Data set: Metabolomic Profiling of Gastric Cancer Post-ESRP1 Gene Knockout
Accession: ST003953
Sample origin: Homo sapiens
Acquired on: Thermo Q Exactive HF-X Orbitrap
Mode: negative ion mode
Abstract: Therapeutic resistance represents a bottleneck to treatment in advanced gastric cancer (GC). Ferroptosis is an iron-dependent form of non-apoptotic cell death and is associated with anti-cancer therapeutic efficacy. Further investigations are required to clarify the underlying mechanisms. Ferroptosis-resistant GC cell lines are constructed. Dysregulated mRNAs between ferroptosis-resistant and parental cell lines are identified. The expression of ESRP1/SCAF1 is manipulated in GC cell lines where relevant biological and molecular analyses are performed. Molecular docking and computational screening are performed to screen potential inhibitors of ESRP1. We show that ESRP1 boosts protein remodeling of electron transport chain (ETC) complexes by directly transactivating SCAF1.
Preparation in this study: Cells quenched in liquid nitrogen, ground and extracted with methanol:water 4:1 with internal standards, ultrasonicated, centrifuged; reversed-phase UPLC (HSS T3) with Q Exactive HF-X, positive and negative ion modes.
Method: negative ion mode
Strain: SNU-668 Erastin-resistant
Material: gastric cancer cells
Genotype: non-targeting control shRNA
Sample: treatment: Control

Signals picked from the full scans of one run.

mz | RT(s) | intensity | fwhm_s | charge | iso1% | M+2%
301.0563 | 123 | 3.8e5 | 12 | - | - | -
215.8858 | 123 | 1.2e6 | 30 | - | - | -
198.8078 | 124 | 5.3e5 | 57 | - | - | -
108.9008 | 124 | 3.6e5 | 1 | - | - | -
146.9696 | 124 | 3.4e5 | 12 | - | - | -
82.9708 | 124 | 7.8e5 | 26 | - | - | -
182.9465 | 124 | 4.3e5 | 20 | - | - | -
251.8628 | 124 | 3.2e5 | 20 | - | - | -
200.8049 | 124 | 3.1e5 | 26 | - | - | -
128.0343 | 125 | 1.1e6 | 3 | - | - | -
187.0006 | 125 | 2.9e5 | 17 | - | - | -
108.9008 | 125 | 3.5e5 | 2 | - | - | -
213.8887 | 125 | 2.0e6 | 26 | - | - | -
193.8149 | 125 | 1.1e6 | 80 | - | - | -
98.9548 | 126 | 2.9e5 | 3 | - | - | -
92.9269 | 126 | 2.0e6 | 3 | - | - | -
117.9276 | 126 | 6.3e5 | 29 | - | - | -
108.9009 | 126 | 2.8e5 | 4 | - | - | -
130.0864 | 127 | 1.7e6 | 7 | - | - | -
102.9557 | 127 | 1.3e6 | 17 | - | - | -
128.0343 | 127 | 1.1e6 | 1 | - | - | -
360.1410 | 127 | 5.7e5 | 13 | 1 | 19 | -
125.8721 | 127 | 4.0e5 | 57 | - | - | -
146.9695 | 128 | 4.2e5 | 41 | - | - | -
184.9435 | 128 | 3.4e5 | 18 | - | - | -
132.9453 | 128 | 8.6e5 | 5 | - | - | -
98.9548 | 128 | 3.3e5 | 3 | - | - | -
127.8692 | 128 | 2.7e5 | 33 | - | - | -
80.9738 | 129 | 1.6e6 | 2 | - | - | -
134.9424 | 129 | 3.0e5 | 4 | - | - | -
92.9269 | 129 | 1.8e6 | 1 | - | - | -
78.9579 | 130 | 2.6e6 | 5 | - | - | -
119.0339 | 130 | 2.8e5 | 6 | - | - | -
98.9548 | 130 | 3.0e5 | 38 | - | - | -
89.0268 | 130 | 2.8e5 | 1 | - | - | -
80.9738 | 130 | 1.6e6 | 3 | - | - | -
114.9330 | 131 | 3.3e5 | 119 | - | - | -
89.0201 | 131 | 2.7e5 | 2 | - | - | -
130.0866 | 131 | 1.5e6 | 2 | - | - | -
89.0384 | 132 | 6.2e5 | 1 | - | - | -
192.9753 | 132 | 5.1e5 | 79 | - | - | -
80.9738 | 132 | 1.4e6 | 1 | - | - | -
103.0390 | 133 | 7.2e5 | 19 | - | - | -
130.0863 | 135 | 1.6e6 | 3 | - | - | -
92.9269 | 136 | 1.4e6 | 2 | - | - | -
90.0269 | 137 | 1.2e6 | 1 | - | - | -
218.9818 | 140 | 3.0e5 | 39 | - | - | -
217.1189 | 140 | 2.9e5 | 11 | - | - | -
90.9994 | 140 | 2.8e5 | 7 | - | - | -
90.9869 | 140 | 6.2e5 | 3 | - | - | -
130.0863 | 141 | 1.8e6 | 5 | - | - | -
89.0264 | 141 | 2.7e5 | 3 | - | - | -
78.9579 | 141 | 1.1e6 | 5 | - | - | -
102.9557 | 142 | 1.2e6 | 2 | - | - | -
89.0261 | 143 | 3.6e5 | 2 | - | - | -
102.9557 | 143 | 1.2e6 | 5 | - | - | -
89.0075 | 143 | 5.8e5 | 5 | - | - | -
89.0395 | 144 | 5.8e5 | 10 | - | - | -
417.1621 | 145 | 8.1e5 | 12 | - | - | -
119.0339 | 146 | 3.0e5 | 1 | - | - | -
128.0343 | 146 | 1.3e6 | 114 | - | - | -
90.9994 | 147 | 3.1e5 | 2 | - | - | -
130.0866 | 148 | 1.6e6 | 1 | - | - | -
102.9557 | 149 | 1.2e6 | 1 | - | - | -
90.9981 | 149 | 3.0e5 | 1 | - | - | -
91.0041 | 149 | 6.7e5 | 2 | - | - | -
207.9306 | 150 | 8.8e5 | 67 | - | - | -
245.1140 | 151 | 5.9e5 | 11 | - | - | -
156.9984 | 152 | 4.1e5 | 69 | - | - | -
203.0042 | 152 | 6.8e5 | 71 | - | - | -
89.0085 | 153 | 4.5e5 | 2 | - | - | -
90.9861 | 154 | 5.8e5 | 1 | - | - | -
91.0190 | 156 | 6.1e5 | 5 | - | - | -
223.8483 | 157 | 5.0e5 | 67 | - | - | -
117.9276 | 157 | 6.0e5 | 90 | - | - | -
91.0180 | 157 | 6.0e5 | 2 | - | - | -
235.9257 | 157 | 5.7e5 | 63 | - | - | -
193.9260 | 157 | 3.3e5 | 52 | - | - | -
80.9737 | 157 | 1.1e6 | 1 | - | - | -
225.8969 | 159 | 4.0e5 | 72 | - | - | -
201.1238 | 159 | 2.9e5 | 8 | - | - | -
174.9553 | 160 | 1.6e6 | 69 | - | - | -
102.9557 | 161 | 1.3e6 | 14 | - | - | -
80.9738 | 161 | 1.1e6 | 7 | - | - | -
190.9278 | 162 | 6.2e5 | 66 | - | - | -
221.8512 | 162 | 5.0e5 | 67 | - | - | -
130.0865 | 162 | 1.7e6 | 1 | - | - | -
426.0682 | 163 | 2.7e5 | 3 | 2 | 31 | -
96.9685 | 163 | 2.7e6 | 2 | - | - | -
630.5772 | 163 | 4.2e5 | 5 | - | - | -
164.9265 | 163 | 7.6e5 | 86 | - | - | -
87.0077 | 163 | 5.8e5 | 198 | - | - | -
486.0539 | 163 | 2.9e5 | 4 | - | - | -
130.0867 | 163 | 1.5e6 | 2 | - | - | -
187.1081 | 163 | 8.4e5 | 8 | 1 | 10 | -
345.1775 | 164 | 3.1e5 | 7 | - | - | -
642.0913 | 164 | 2.8e5 | 5 | - | - | -
102.9557 | 164 | 1.3e6 | 2 | - | - | -
130.9826 | 165 | 9.1e5 | 25 | - | - | -
489.5701 | 165 | 2.7e5 | 4 | - | - | -
